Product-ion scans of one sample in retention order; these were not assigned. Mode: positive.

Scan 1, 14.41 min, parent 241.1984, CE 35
93.036 999
75.026 715
241.199 433
115.057 67
213.167 67
225.043 49
59.031 32

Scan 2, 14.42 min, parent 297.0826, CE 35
281.051 999
283.031 889
266.999 840
73.047 351
225.043 269
91.057 245
265.020 236
229.002 51
227.022 49
223.027 38
209.012 38

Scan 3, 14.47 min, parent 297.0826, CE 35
283.031 999
266.999 855
281.051 486
73.047 338
91.057 312
225.043 259
265.020 112
227.022 77
229.002 52
285.010 40
223.027 37

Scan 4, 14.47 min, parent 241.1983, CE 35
93.037 999
75.026 820
241.199 386
115.057 84
213.167 77
225.043 43

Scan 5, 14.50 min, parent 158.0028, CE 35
97.008 999
106.992 943
125.003 687
78.997 558
111.968 214
60.986 92
112.076 87
54.947 58
70.942 37
129.979 37
158.003 31
88.952 30

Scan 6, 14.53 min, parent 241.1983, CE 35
93.036 999
75.026 730
241.199 376
115.057 88
213.167 49
225.043 38

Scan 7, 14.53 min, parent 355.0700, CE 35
286.010 999
73.047 853
91.057 841
285.010 405
269.979 314
92.057 155
74.046 144
268.978 133
92.061 93
74.050 89
267.999 57
304.021 42
61.010 30

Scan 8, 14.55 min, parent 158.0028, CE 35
97.007 999
125.002 719
106.992 626
78.997 395
111.968 182
60.986 68
112.076 62
54.947 59
70.942 50
129.979 39
88.952 37
84.044 34
70.065 33

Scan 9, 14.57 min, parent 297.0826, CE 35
281.051 999
266.999 823
283.031 818
73.047 347
225.043 273
91.057 262
265.020 231
229.002 55
227.023 54
223.028 36
209.012 33
248.989 32

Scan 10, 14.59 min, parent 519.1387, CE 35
299.062 999
149.045 352
281.051 331
167.055 239
415.037 221
344.977 217
73.047 134
359.029 111
283.031 106
91.057 84
225.043 72
221.085 70
239.095 54
503.108 49
265.020 38

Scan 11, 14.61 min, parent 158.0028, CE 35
97.007 999
106.992 888
125.002 678
78.997 558
111.968 234
60.986 91
112.076 90
54.947 65
70.065 49
70.942 48
84.044 41
87.091 32
158.002 31
67.054 31

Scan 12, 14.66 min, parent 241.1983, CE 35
93.036 999
75.026 809
241.199 397
115.057 67
213.167 54
225.043 46

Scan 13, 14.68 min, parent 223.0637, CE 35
209.012 999
211.009 628
207.032 143
73.047 129
93.037 122
75.026 105
191.001 92
91.057 91
95.085 62
192.998 52
57.070 43
212.988 43
93.054 34
188.095 34
137.856 33
180.985 32
210.801 31
127.035 30

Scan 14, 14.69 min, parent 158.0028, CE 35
97.008 999
106.992 840
125.003 665
78.997 581
111.968 203
60.986 94
112.076 87
54.947 78
70.942 52
84.044 41
158.003 40
70.065 40
129.979 35
63.002 32

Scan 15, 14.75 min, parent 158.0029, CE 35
97.007 999
106.992 889
125.002 692
78.997 599
111.968 185
60.986 86
112.076 81
54.947 55
70.942 55
84.044 49
158.003 39
113.071 35
70.065 33

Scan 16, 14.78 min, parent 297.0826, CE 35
281.051 999
267.000 824
283.031 805
73.047 304
225.043 273
265.020 226
91.057 211
227.023 51
209.012 47
248.989 37
229.002 36
285.010 31

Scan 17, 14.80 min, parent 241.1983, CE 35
93.036 999
75.026 723
241.199 391
213.167 73
115.057 66
225.043 33

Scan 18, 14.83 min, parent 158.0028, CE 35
97.008 999
106.992 798
125.003 648
78.997 539
111.968 180
60.986 100
112.076 67
54.947 66
70.065 47
84.081 34
84.044 33
67.054 33
70.942 31

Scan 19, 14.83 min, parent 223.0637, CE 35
209.012 999
211.009 672
207.032 141
93.037 118
91.057 116
210.991 110
73.047 108
75.026 89
95.086 73
191.002 69
105.033 59
192.998 48
57.070 42
93.054 40
81.070 39
138.964 38
68.951 37
69.070 37
156.975 34
83.085 34
75.043 33
169.935 33

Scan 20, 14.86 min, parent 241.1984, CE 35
93.037 999
75.026 822
241.199 388
115.057 98
213.167 58
225.043 47
77.042 32

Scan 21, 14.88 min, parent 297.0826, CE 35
281.052 999
283.031 877
267.000 752
73.047 271
91.057 246
225.043 242
265.020 232
227.022 61
229.002 53
223.028 35

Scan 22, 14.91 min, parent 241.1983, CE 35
76.105 999
123.021 937
119.113 927
85.109 899
190.971 872

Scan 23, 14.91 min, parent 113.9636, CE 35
50.712 999
95.110 435
98.286 422
57.281 413
73.015 411
55.811 380
72.657 372
50.147 361
93.270 351
87.515 349
99.755 347

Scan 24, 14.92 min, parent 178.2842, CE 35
178.281 999
50.712 897
58.141 478
90.558 401
57.347 390
153.977 388
162.180 385
154.461 377
131.911 372
82.423 371

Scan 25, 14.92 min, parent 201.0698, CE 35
178.288 999
101.101 445
103.798 410
82.725 390
93.929 366
94.540 364
122.906 356
55.505 352
154.587 352
90.837 349
53.575 345
72.302 337
172.749 336
171.713 335
59.244 333

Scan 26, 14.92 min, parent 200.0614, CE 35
178.284 999
144.543 284
75.385 265
114.059 248
75.232 244
108.313 243
53.790 237
94.702 227
57.058 224
65.386 221

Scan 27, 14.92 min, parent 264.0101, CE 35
220.022 999
105.130 940
163.796 929
148.974 895

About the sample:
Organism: Homo sapiens
MS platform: Thermo Orbitrap Fusion Lumos Tribrid
Study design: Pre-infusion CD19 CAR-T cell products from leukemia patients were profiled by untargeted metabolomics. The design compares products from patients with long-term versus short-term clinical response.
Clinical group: leukemia
Method: reversed-phase positive mode
Material: pre-infusion CD19 CAR-T cells
Sample: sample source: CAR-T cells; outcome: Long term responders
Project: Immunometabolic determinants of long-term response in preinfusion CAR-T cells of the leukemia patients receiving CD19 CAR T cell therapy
